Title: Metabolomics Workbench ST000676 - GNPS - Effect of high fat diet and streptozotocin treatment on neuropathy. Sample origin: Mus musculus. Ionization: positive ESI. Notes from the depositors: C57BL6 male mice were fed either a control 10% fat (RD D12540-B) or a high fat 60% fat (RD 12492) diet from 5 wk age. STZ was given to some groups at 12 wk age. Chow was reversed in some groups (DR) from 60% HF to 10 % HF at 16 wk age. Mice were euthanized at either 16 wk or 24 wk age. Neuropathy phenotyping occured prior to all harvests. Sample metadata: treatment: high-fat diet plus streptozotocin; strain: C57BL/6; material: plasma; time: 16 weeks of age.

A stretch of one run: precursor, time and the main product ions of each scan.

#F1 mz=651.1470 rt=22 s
133.0847, 5; 180.0848, 3; 184.0728, 3; 198.1004, 3; 219.0219, 3
290.7744, 3; 333.1429, 4; 344.9856, 4; 355.9100, 2; 385.3082, 5
447.1729, 3; 465.8018, 3; 483.1188, 3; 491.7544, 3; 518.3568, 3
542.1391, 3; 557.1707, 2; 570.6817, 4; 572.6457, 3; 592.1387, 5
598.3018, 3; 598.3605, 4; 613.1793, 3; 614.4924, 2; 615.1066, 3
615.1662, 27; 615.1951, 4; 616.1754, 2; 633.1213, 3; 633.2275, 9
633.3015, 2; 634.2695, 8; 634.3362, 2; 642.9027, 3; 651.1511, 100

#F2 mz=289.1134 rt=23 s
61.9993, 3; 80.9441, 2; 87.9785, 3; 96.9224, 3; 105.0030, 34
109.9130, 5; 112.8955, 39; 114.8934, 38; 116.8877, 2; 116.8971, 4
138.9364, 4; 148.9653, 1; 170.8578, 2; 172.8526, 2; 189.0027, 1
190.8271, 1; 191.0052, 4; 191.0416, 4; 206.9754, 7; 207.0142, 21
207.0949, 2; 228.9919, 3; 230.8043, 1; 289.1116, 100

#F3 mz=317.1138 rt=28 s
136.9403, 40; 166.9501, 1; 218.9434, 21; 234.9162, 9; 256.9825, 2
317.1148, 100

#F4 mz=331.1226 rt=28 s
104.9930, 93; 166.9511, 5; 271.1028, 100; 331.1243, 89

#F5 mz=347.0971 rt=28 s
120.9664, 100; 287.0774, 84; 329.2122, 5; 347.0992, 53

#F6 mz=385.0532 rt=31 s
120.9679, 2; 136.9391, 23; 255.0243, 2; 264.9882, 2; 281.9592, 1
287.0721, 1; 287.1241, 1; 302.1439, 1; 303.0481, 24; 303.1093, 15
303.1437, 1; 303.1621, 1; 317.1171, 3; 324.0015, 2; 325.0334, 17
325.1048, 3; 325.1432, 1; 340.9813, 1; 347.0205, 1; 367.9874, 4
385.0535, 100

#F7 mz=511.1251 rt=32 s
285.0292, 4; 285.1429, 3; 425.1333, 2; 427.1410, 3; 437.1949, 11
451.0722, 2; 453.1676, 53; 511.1250, 100

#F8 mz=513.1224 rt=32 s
287.0753, 25; 287.1581, 4; 437.1920, 5; 451.0675, 1; 453.1674, 23
455.1725, 7; 472.1337, 1; 477.1944, 1; 513.1293, 100

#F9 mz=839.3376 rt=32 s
425.1344, 60; 453.1653, 100; 839.3368, 13

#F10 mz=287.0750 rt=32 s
71.0862, 13; 78.9528, 14; 81.0765, 9; 104.9956, 16; 107.0900, 32
114.8884, 11; 159.0808, 20; 166.9916, 20; 167.1083, 7; 201.1205, 7
203.1321, 100; 204.9223, 37; 227.0132, 31; 227.1390, 35; 234.1606, 56
234.1844, 56; 241.0045, 16; 242.9519, 32; 242.9705, 77; 245.1483, 49
245.1656, 16; 252.1673, 99; 252.2077, 17; 269.1400, 60; 269.2164, 51
270.1400, 17; 270.1621, 26; 270.1980, 17; 270.2247, 51; 270.2798, 51

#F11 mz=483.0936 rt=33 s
69.0469, 29; 96.9227, 4; 119.0857, 16; 136.9374, 4; 256.9853, 5
257.0874, 16; 352.9941, 8; 363.0643, 5; 409.1611, 22; 415.2105, 38
423.0688, 7; 423.0949, 10; 423.2212, 4; 425.1356, 100; 483.0963, 26

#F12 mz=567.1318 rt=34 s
112.8941, 4; 114.8927, 10; 136.9438, 6; 136.9766, 22; 153.1039, 13
153.1342, 24; 162.9531, 4; 180.9608, 10; 180.9734, 5; 289.1656, 5
303.0962, 7; 319.1079, 8; 340.8745, 6; 341.0110, 7; 341.0290, 17
341.0862, 4; 409.1704, 5; 425.1349, 33; 437.1966, 30; 453.1566, 10
454.1782, 25; 455.1530, 17; 455.1832, 8; 463.0891, 100; 469.1576, 38
506.9704, 4; 507.0965, 4; 507.1276, 45; 531.1091, 5; 567.1259, 28

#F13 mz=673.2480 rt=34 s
259.1544, 3; 259.1970, 8; 259.2084, 6; 409.1573, 26; 425.1334, 100
427.1334, 4; 437.1933, 29; 447.1141, 5; 447.1397, 5; 447.1761, 7
453.1686, 37; 454.1627, 7; 455.1675, 13; 613.0778, 6; 673.2454, 42

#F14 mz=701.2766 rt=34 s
437.1904, 35; 453.1670, 100; 455.1675, 5; 581.2353, 4; 701.2786, 38

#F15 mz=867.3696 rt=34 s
451.7275, 4; 453.1655, 100; 454.0570, 6; 454.3946, 8; 454.8823, 20
867.3683, 14

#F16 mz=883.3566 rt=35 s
437.1928, 4; 453.1663, 100; 455.1695, 4; 469.1595, 26; 497.1737, 7
883.3624, 31

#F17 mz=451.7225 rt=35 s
82.9921, 6; 165.0321, 11; 172.2050, 11; 229.0079, 16; 231.0747, 3
331.1243, 11; 367.1769, 4; 379.1002, 8; 392.1484, 20; 433.3401, 38
434.0397, 9; 435.1728, 100

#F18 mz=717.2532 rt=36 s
437.1932, 26; 438.1963, 26; 439.1987, 25; 453.1645, 100

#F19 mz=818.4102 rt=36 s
119.0859, 9; 281.1376, 6; 387.1794, 28; 404.2058, 19; 415.2106, 100
432.2372, 58; 818.4092, 31

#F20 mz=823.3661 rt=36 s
409.1606, 24; 437.1918, 100; 823.3639, 38

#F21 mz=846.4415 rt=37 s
119.0853, 13; 135.0802, 6; 281.1373, 15; 295.1167, 6; 397.1992, 6
415.2088, 100; 432.2352, 59; 846.4359, 18

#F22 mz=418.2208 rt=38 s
106.0809, 1; 117.0704, 2; 119.0858, 36; 120.0893, 36; 121.0919, 8
122.0951, 2; 133.0628, 2; 135.0786, 4; 135.0865, 1; 136.0828, 3
267.1232, 2; 297.1298, 1; 327.1568, 2; 383.2292, 2; 401.1945, 3
401.2206, 1; 418.2206, 100

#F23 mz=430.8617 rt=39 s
105.0700, 3; 119.0853, 12; 120.0886, 8; 133.0637, 100; 135.0812, 7
151.0759, 5; 279.1229, 20; 280.1299, 4; 297.1337, 81; 396.1802, 4
413.1793, 3; 414.1958, 26; 415.2110, 13

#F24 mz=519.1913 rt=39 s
437.1935, 100; 459.1740, 5; 519.1960, 19

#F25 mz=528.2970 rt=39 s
119.0855, 34; 135.0788, 11; 281.1355, 7; 327.1962, 9; 397.2006, 4
415.2108, 100; 468.1297, 4; 468.1463, 3; 511.3966, 3; 528.2948, 35

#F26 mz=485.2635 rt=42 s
69.0479, 4; 70.0472, 1; 71.0618, 25; 89.0588, 1; 119.0859, 2
120.0897, 1; 133.0834, 1; 134.0889, 1; 178.1068, 1; 283.1754, 3
284.1708, 1; 284.1838, 2; 325.0853, 2; 406.9492, 2; 417.2122, 3
417.2254, 2; 425.1228, 1; 425.1403, 2; 443.9852, 1; 450.3080, 1
450.3515, 4; 450.3717, 1; 468.1462, 1; 468.1949, 2; 468.3541, 5
485.2616, 100

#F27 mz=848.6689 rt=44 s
119.0861, 13; 120.0895, 6; 135.0811, 3; 281.1385, 6; 282.1419, 5
415.2115, 72; 416.2151, 100; 417.2185, 70; 432.2378, 36; 433.2418, 50
434.2444, 37

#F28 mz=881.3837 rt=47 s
453.1658, 31; 467.1814, 100; 881.3770, 32

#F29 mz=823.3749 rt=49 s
409.1696, 26; 437.1929, 100; 453.1669, 5; 455.1662, 6; 823.3752, 64

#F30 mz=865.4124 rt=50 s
437.1907, 18; 451.1465, 14; 451.2073, 100; 453.1649, 34; 865.4052, 55
